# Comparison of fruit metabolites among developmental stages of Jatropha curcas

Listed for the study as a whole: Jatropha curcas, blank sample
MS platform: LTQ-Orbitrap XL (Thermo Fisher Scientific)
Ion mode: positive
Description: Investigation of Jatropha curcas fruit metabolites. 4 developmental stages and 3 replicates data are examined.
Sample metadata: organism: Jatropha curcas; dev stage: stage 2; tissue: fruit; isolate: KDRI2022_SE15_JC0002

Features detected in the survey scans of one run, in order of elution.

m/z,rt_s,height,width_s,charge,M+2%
477.248,1277,1.4e5,8,1,-
783.055,1279,1.4e5,32,-,-
138.055,1279,7.5e4,13,-,-
1080.073,1279,7.2e4,42,-,-
991.065,1282,2.2e5,37,-,-
799.095,1282,1.0e5,25,1,-
515.526,1282,8.5e4,22,1,-
393.212,1282,7.8e4,9,-,-
545.547,1282,7.6e4,39,2,-
553.263,1284,1.5e5,7,2,-
357.227,1284,1.1e5,9,1,-
989.118,1284,1.0e5,36,-,-
1007.039,1284,1.0e5,39,-,-
130.050,1284,8.5e4,55,-,-
1029.083,1286,7.0e4,25,2,-
943.104,1286,6.6e4,17,1,-
863.638,1287,8.5e4,36,3,-
467.117,1289,4.8e5,10,1,-
321.060,1289,2.3e5,10,1,-
435.128,1289,8.2e4,16,1,-
1289.172,1289,8.2e4,9,1,15
508.144,1291,3.6e5,7,1,-
473.107,1291,2.3e5,10,1,-
597.181,1291,1.6e5,14,1,-
366.202,1291,7.7e4,7,-,-
1476.220,1291,7.1e4,9,1,18
491.286,1292,2.5e5,9,1,-
315.195,1292,1.0e5,9,-,-
297.184,1292,7.2e4,9,-,-
487.242,1294,4.7e5,7,2,-
1184.127,1296,6.7e5,12,1,20
897.220,1296,3.0e5,7,2,-
825.356,1296,1.8e5,7,1,-
482.259,1296,1.3e5,7,-,-
996.228,1296,1.2e5,7,2,-
465.232,1296,1.2e5,9,1,-
153.127,1296,8.5e4,10,-,-
346.655,1298,2.2e5,9,2,-
813.077,1298,9.3e4,19,1,-
311.149,1299,9.7e4,8,-,-
329.159,1299,8.9e4,8,-,-
443.097,1299,6.5e4,10,-,-
785.083,1301,3.6e5,12,1,-
981.223,1301,3.2e5,7,2,-
875.225,1301,1.2e5,5,2,-
344.254,1301,7.3e4,10,-,-
369.118,1303,2.3e5,8,1,-
404.155,1303,1.0e5,10,-,-
318.181,1303,8.6e4,8,-,-
375.170,1303,8.4e4,8,2,-
398.163,1303,7.0e4,13,-,-
227.128,1304,6.6e5,10,1,-
336.191,1304,1.8e5,8,-,-
155.070,1304,9.0e4,10,-,-
394.197,1304,7.8e4,10,-,-
783.068,1306,2.2e5,23,1,-
177.034,1308,3.4e5,54,-,-
209.117,1308,1.8e5,16,-,-
366.202,1308,1.7e5,7,-,-
579.170,1308,1.4e5,13,1,-
757.161,1309,2.0e5,15,1,-
774.187,1309,8.7e4,10,1,-
1118.722,1309,6.9e4,23,-,-
859.340,1311,6.2e5,6,1,11
914.212,1311,1.9e5,8,2,-
601.118,1311,1.9e5,13,1,-
397.169,1311,1.7e5,8,2,-
1013.220,1311,6.5e4,8,2,-
643.129,1313,1.0e5,10,1,-
1124.681,1313,7.2e4,15,1,-
241.107,1314,2.0e5,8,-,-
331.154,1316,6.2e5,8,1,-
177.034,1316,3.5e5,26,-,-
540.243,1316,2.5e5,8,1,-
594.269,1316,2.2e5,14,1,-
521.128,1316,1.5e5,8,1,-
1027.271,1316,1.3e5,8,1,-
899.207,1316,1.3e5,6,2,-
676.273,1316,1.0e5,6,-,-
479.154,1316,9.9e4,8,-,-
223.096,1316,9.0e4,8,-,-
502.323,1316,7.6e4,6,-,-
299.076,1317,6.5e5,10,1,-
437.107,1317,5.7e5,10,1,-
606.181,1317,2.0e5,10,1,-
219.101,1317,1.8e5,8,-,-
571.144,1317,1.3e5,8,1,-
394.197,1317,1.2e5,8,-,-
533.259,1317,1.0e5,6,1,-
955.323,1317,9.0e4,6,-,-
892.217,1317,6.4e4,16,2,-
227.128,1319,5.5e5,10,1,-
1021.260,1319,1.8e5,6,1,-
885.228,1319,1.8e5,11,2,-
865.218,1319,1.1e5,6,1,-
433.132,1319,1.0e5,10,-,-
1026.969,1319,6.6e4,10,-,-
433.101,1321,2.1e5,10,1,-
433.126,1321,1.9e5,10,-,-
336.191,1321,1.3e5,8,-,-
433.140,1321,7.2e4,8,-,-
433.084,1321,6.7e4,8,-,-
1373.231,1322,6.1e5,6,1,29
619.165,1322,1.8e5,11,1,-
287.149,1322,1.0e5,10,-,-
965.083,1324,1.7e5,10,1,31
153.127,1324,1.5e5,11,-,-
963.107,1324,1.3e5,10,1,-
518.539,1324,6.5e4,8,2,-
482.259,1325,5.5e5,13,1,3
465.233,1325,4.6e5,11,1,-
445.302,1325,1.3e5,8,-,-
490.039,1325,8.9e4,10,-,-
153.018,1325,8.8e4,13,-,-
767.072,1327,1.2e5,10,1,-
977.087,1327,1.1e5,22,1,-
102.092,1327,6.7e4,16,-,-
1387.211,1332,5.4e5,12,1,27
433.089,1332,9.2e4,8,-,-
433.136,1332,8.6e4,10,-,-
433.082,1332,8.3e4,10,-,-
433.132,1332,7.6e4,15,-,-
256.547,1334,1.6e5,12,2,-
455.095,1334,1.5e5,12,1,-
452.086,1334,1.2e5,7,2,-
889.176,1334,1.1e5,7,1,-
502.287,1334,9.9e4,10,1,-
313.069,1334,8.8e4,10,1,-
434.126,1334,7.1e4,8,-,-
433.127,1335,2.3e5,8,1,-
433.095,1335,1.8e5,10,1,-
433.102,1335,1.3e5,17,1,-
264.533,1335,8.8e4,12,2,-
433.143,1335,6.5e4,12,-,-
979.063,1337,6.7e4,17,1,-
394.197,1337,6.5e4,8,-,-
813.078,1340,2.4e5,14,1,-
1000.126,1340,1.0e5,14,1,-
517.542,1340,7.5e4,18,2,-
318.181,1342,7.3e4,9,-,-
426.233,1346,5.1e5,9,1,-
659.360,1346,1.9e5,9,1,-
619.092,1346,1.6e5,14,1,-
462.697,1346,1.2e5,9,2,-
479.210,1346,1.1e5,13,2,-
505.264,1346,9.7e4,9,1,-
295.102,1346,7.6e4,9,-,-
277.164,1346,6.3e4,13,-,-
933.063,1349,1.5e5,11,1,13
229.143,1349,6.5e4,13,-,-
937.094,1351,4.8e5,52,1,15
533.259,1351,1.6e5,9,1,-
541.615,1351,7.9e4,35,-,-
252.086,1351,6.6e4,9,-,-
959.155,1353,9.6e4,28,-,-
432.186,1353,8.7e4,9,-,-
397.149,1353,7.8e4,9,-,-
601.118,1357,1.9e5,9,1,-
579.170,1359,4.7e5,8,1,-
1011.094,1359,2.6e5,11,1,-
816.353,1359,1.8e5,10,2,-
159.006,1359,9.3e4,316,-,-
1198.143,1359,8.4e4,10,1,-
511.224,1360,9.1e4,8,2,-
414.233,1364,1.4e5,9,1,-
516.200,1364,7.2e4,7,-,-
245.174,1366,7.9e4,9,-,-
177.034,1368,3.6e5,84,-,-
435.092,1368,2.3e5,9,1,-
309.097,1368,1.0e5,9,-,-
622.140,1368,8.4e4,7,-,-
235.175,1370,6.5e4,81,-,-
742.124,1372,3.5e5,9,1,9
443.097,1372,2.4e5,13,1,-
601.118,1372,1.7e5,9,1,-
683.303,1372,1.0e5,9,2,-
585.123,1375,3.3e5,9,1,6
564.228,1377,1.9e5,9,1,-
285.060,1377,1.9e5,9,1,-
923.115,1379,2.8e5,15,1,12
1110.163,1379,1.2e5,15,1,26
227.164,1379,1.2e5,22,-,-
209.153,1379,1.1e5,11,-,-
393.076,1381,1.5e5,10,1,-
331.154,1381,1.1e5,10,1,-
540.243,1381,8.7e4,10,-,-
435.259,1381,6.9e4,10,-,-
1011.094,1381,6.8e4,15,-,-
437.144,1383,6.2e5,10,1,-
617.282,1383,2.1e5,8,2,-
1124.142,1383,1.7e5,48,1,19
473.107,1385,1.6e5,10,1,-
369.118,1387,9.3e4,7,-,-
207.065,1387,6.4e4,9,-,-
303.013,1389,8.2e4,11,-,-
341.138,1390,2.0e5,9,1,-
538.228,1390,1.8e5,7,1,-
204.105,1390,1.1e5,11,-,-
391.175,1390,6.7e4,9,-,-
505.092,1392,1.1e5,13,-,-
214.180,1394,5.9e5,9,1,-
417.118,1394,5.6e5,11,1,-
257.554,1394,7.1e4,15,2,-
494.259,1396,3.9e5,9,1,-
307.102,1396,1.8e5,9,1,-
135.117,1396,1.1e5,9,-,-
441.211,1396,8.7e4,9,-,-
348.203,1396,7.9e4,37,1,-
521.087,1396,7.1e4,7,-,-
377.180,1398,2.6e5,11,1,-
412.217,1398,1.8e5,9,1,-
163.060,1398,6.8e4,15,-,-
911.114,1399,7.8e4,9,-,-
477.248,1401,7.0e4,8,-,-
643.129,1401,6.5e4,11,-,-
490.228,1401,6.4e4,11,-,-
547.144,1403,5.0e5,11,1,-
473.201,1403,1.5e5,11,-,-
815.093,1405,2.9e5,15,1,10
993.084,1405,7.6e4,15,1,-
249.112,1405,7.2e4,9,-,-
1002.142,1407,1.2e5,15,1,15
585.123,1409,2.6e5,9,1,6
130.050,1413,7.1e4,446,-,-
350.217,1415,5.8e5,9,1,-
333.190,1415,3.3e5,9,1,-
355.172,1415,1.4e5,9,1,-
171.138,1415,1.2e5,9,-,-
378.248,1415,1.1e5,9,-,-
403.154,1415,7.2e4,9,-,-
391.175,1415,6.9e4,9,-,-
331.154,1416,1.3e5,9,1,-
361.164,1416,9.4e4,11,-,-
251.185,1416,7.8e4,21,1,-
163.075,1418,1.2e5,11,-,-
220.169,1420,1.0e5,9,-,-
235.185,1422,1.1e5,45,-,-
411.700,1424,8.8e4,39,-,-
211.169,1428,3.9e5,9,1,-
209.153,1428,6.9e4,13,-,-
449.107,1430,3.4e5,11,1,-
455.191,1430,9.8e4,9,-,-
473.201,1430,8.6e4,9,-,-
490.228,1430,7.2e4,9,-,-
428.249,1433,3.5e5,9,1,-
492.207,1433,1.9e5,8,1,-
752.109,1433,1.2e5,15,1,-
475.181,1433,1.1e5,9,1,-
295.102,1433,8.8e4,9,-,-
225.088,1433,6.5e4,9,-,-
331.154,1435,7.6e4,11,-,-
235.175,1439,7.9e4,43,-,-
940.141,1443,5.6e5,15,1,16
289.164,1443,2.7e5,11,1,-
306.191,1443,8.4e4,11,-,-
253.143,1443,7.8e4,9,-,-
153.018,1443,7.3e4,17,-,-
165.055,1443,6.5e4,11,-,-
909.393,1443,6.2e4,9,2,-
885.377,1444,1.3e5,9,1,-
241.203,1444,9.2e4,9,-,-
428.249,1446,4.1e5,9,1,-
446.202,1446,1.5e5,9,1,-
295.102,1446,1.1e5,9,-,-
411.165,1446,1.1e5,9,1,-
426.194,1448,3.8e5,7,1,-
433.112,1450,2.9e5,11,1,-
777.350,1450,1.5e5,8,2,-
235.176,1450,6.9e4,19,-,-
598.306,1452,6.3e4,13,-,-
462.196,1454,8.2e4,9,-,-
299.076,1456,1.3e5,9,-,-
392.227,1456,1.3e5,9,-,-
337.055,1456,9.0e4,8,-,-
195.138,1456,8.1e4,8,-,-
586.118,1458,2.7e5,9,1,-
424.217,1461,4.2e5,9,1,-
389.180,1461,3.8e5,9,1,-
811.062,1461,1.4e5,11,1,-
307.102,1461,7.5e4,9,-,-
199.029,1463,2.4e5,447,-,-
585.123,1469,1.7e5,11,-,-
171.149,1471,4.3e5,404,1,-
811.918,1471,3.3e5,466,-,-
275.091,1471,2.7e5,7,1,-
236.164,1471,2.0e5,488,-,-
185.081,1471,1.6e5,11,-,-
182.985,1471,1.2e5,206,-,-
479.248,1471,1.1e5,9,-,-
176.013,1471,9.9e4,306,-,-
134.063,1471,8.9e4,52,-,-
177.034,1473,3.6e5,79,-,-
141.958,1473,1.0e5,208,-,-
587.103,1474,3.7e5,9,1,5
774.151,1474,1.8e5,11,1,-
235.186,1476,1.0e5,32,-,-
174.112,1476,8.4e4,11,-,-
235.176,1476,8.1e4,26,-,-
439.069,1482,1.3e5,11,-,-
373.149,1484,8.1e4,11,-,-
341.232,1488,5.2e5,11,1,-
323.221,1488,1.3e5,11,1,-
496.195,1488,1.1e5,8,2,-
466.264,1489,2.3e5,11,1,-
435.128,1489,1.7e5,11,1,-
483.235,1489,6.2e4,15,-,-
285.169,1491,3.0e5,11,1,-
739.113,1491,9.6e4,9,1,-
317.195,1491,7.8e4,11,-,-
785.512,1493,1.2e5,9,1,-
479.202,1493,1.2e5,7,2,-
111.020,1493,7.8e4,122,-,-
433.112,1495,1.4e5,11,1,-
132.003,1495,1.1e5,389,-,-
753.092,1495,1.0e5,13,1,-
297.058,1495,8.4e4,86,-,-
201.992,1495,8.0e4,453,-,-
110.020,1497,1.0e5,208,-,-
199.180,1497,8.2e4,610,-,-
167.013,1497,6.9e4,174,-,-
201.008,1499,7.9e4,380,-,-
819.414,1499,7.9e4,790,-,-
177.034,1504,3.1e5,23,-,-
209.081,1506,1.2e5,11,-,-
439.069,1508,1.5e5,9,1,-
171.034,1512,9.2e4,282,-,-
235.175,1512,6.9e4,43,-,-
475.123,1512,6.7e4,9,-,-
193.049,1514,4.1e5,11,1,-
699.155,1516,2.8e5,11,1,6
551.852,1518,7.2e4,310,-,-
401.253,1519,9.6e4,9,-,-
239.200,1519,9.2e4,11,-,-
465.211,1519,6.6e4,9,-,-
419.263,1521,2.4e5,9,1,-
221.190,1521,7.8e4,9,-,-
143.107,1521,7.3e4,11,-,-
285.169,1521,7.3e4,9,-,-
993.192,1527,1.2e5,37,1,23
494.259,1529,4.3e5,9,1,-
477.232,1529,3.9e5,9,1,-
153.127,1529,1.1e5,9,-,-
307.102,1529,8.6e4,11,-,-
499.214,1531,8.6e4,9,1,-
517.264,1533,5.7e5,9,1,4
452.240,1536,1.0e5,8,-,-
235.175,1540,6.6e4,22,-,-
177.034,1542,2.8e5,182,-,-
347.185,1547,2.7e5,11,1,-
464.248,1547,6.4e4,17,1,-
295.102,1551,1.9e5,17,1,-
471.219,1551,1.3e5,17,1,-
433.112,1551,1.2e5,13,1,-
137.132,1551,8.7e4,17,-,-
244.096,1551,6.9e4,19,2,-
181.122,1551,6.5e4,11,-,-
163.133,1553,3.6e5,17,1,-
524.139,1555,2.1e5,9,1,-
299.076,1555,1.0e5,9,-,-
507.113,1555,6.3e4,9,-,-
370.258,1562,5.2e5,11,1,-
163.112,1570,8.2e4,11,-,-
244.096,1570,7.2e4,15,-,-
295.102,1572,1.1e5,15,-,-
466.264,1574,6.1e5,15,1,-
342.263,1574,1.2e5,11,1,-
807.344,1574,8.4e4,11,1,-
235.176,1574,7.1e4,28,-,-
171.149,1576,4.5e5,37,-,-
235.185,1576,8.1e4,64,-,-
309.206,1576,8.0e4,32,-,-
473.274,1580,7.4e4,9,-,-
508.311,1581,3.1e5,9,1,-
293.211,1581,1.7e5,9,1,-
311.221,1581,1.2e5,11,1,-
275.200,1581,1.2e5,9,-,-
247.144,1581,9.3e4,8,1,-
235.175,1581,8.3e4,54,-,-
515.242,1581,8.3e4,11,1,-
464.240,1583,6.6e4,8,-,-
213.148,1585,1.0e5,21,-,-
541.614,1585,8.5e4,118,-,-
1247.272,1587,1.8e5,9,1,26
620.263,1593,1.3e5,9,1,-
993.192,1600,1.4e5,51,1,-
229.141,1602,4.0e5,13,1,-
238.201,1602,2.8e5,13,1,-
245.115,1602,1.6e5,13,1,-
151.096,1602,9.3e4,19,-,-
634.300,1602,6.2e4,9,-,-
361.164,1608,9.0e4,9,-,-
1011.203,1609,1.1e5,15,1,15
102.034,1609,9.2e4,396,-,-
289.107,1611,1.5e5,9,1,-
372.274,1613,2.2e5,13,1,-
818.411,1613,2.0e5,469,-,-
466.264,1613,7.8e4,9,1,-
367.151,1617,1.8e5,9,1,-
349.141,1617,8.7e4,9,-,-
219.101,1622,1.5e5,11,-,-
